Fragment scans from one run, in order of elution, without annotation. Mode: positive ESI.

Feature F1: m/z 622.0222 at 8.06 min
# m/z	intensidade (%)
245.950	12
267.950	14
268.873	14
292.249	15
298.278	15
312.806	20
351.954	14
405.936	12
457.682	13
622.028	100

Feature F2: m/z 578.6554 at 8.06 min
# m/z	intensidade (%)
292.892	6
298.342	7
310.308	6
312.945	5
326.374	6
351.278	7
353.844	4
462.988	11
575.399	10
578.658	100

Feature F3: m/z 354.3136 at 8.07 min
# m/z	intensidade (%)
99.060	14
113.076	11
115.092	9
147.080	22
187.157	12
295.283	10
313.287	25
331.300	100
332.298	37
354.316	97

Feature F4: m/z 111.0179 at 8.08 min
# m/z	intensidade (%)
98.006	66
100.011	100

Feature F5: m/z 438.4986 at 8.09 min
# m/z	intensidade (%)
122.068	9
189.949	7
243.283	10
270.304	10
288.194	9
397.932	6
398.386	8
398.810	10
436.484	7
438.499	100

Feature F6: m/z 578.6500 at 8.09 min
# m/z	intensidade (%)
284.823	8
298.345	5
328.734	5
339.215	6
371.213	6
461.103	7
519.253	6
537.665	7
563.079	9
578.654	100

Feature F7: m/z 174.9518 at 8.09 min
# m/z	intensidade (%)
133.928	100
151.940	35
174.949	43

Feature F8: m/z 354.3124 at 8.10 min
# m/z	intensidade (%)
75.024	8
113.076	14
147.079	9
171.116	6
295.276	10
313.286	19
331.298	71
332.304	10
333.306	6
354.315	100

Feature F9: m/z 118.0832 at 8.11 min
# m/z	intensidade (%)
96.511	14
118.084	100

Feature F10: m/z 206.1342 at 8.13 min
# m/z	intensidade (%)
76.073	16
80.946	4
148.081	4
154.130	2
166.081	8
170.116	13
178.998	8
206.137	100

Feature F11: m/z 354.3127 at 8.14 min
# m/z	intensidade (%)
99.061	15
115.056	6
147.077	7
167.175	5
295.273	6
312.301	5
313.290	12
331.303	81
332.303	38
354.315	100

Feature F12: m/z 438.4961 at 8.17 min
# m/z	intensidade (%)
214.996	14
270.303	14
316.711	10
322.822	12
338.381	10
352.859	14
356.109	5
416.219	12
436.525	18
438.501	100

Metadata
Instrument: maXis
Run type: blank
Data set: skin swabs
Tags: skin swabs, lesions
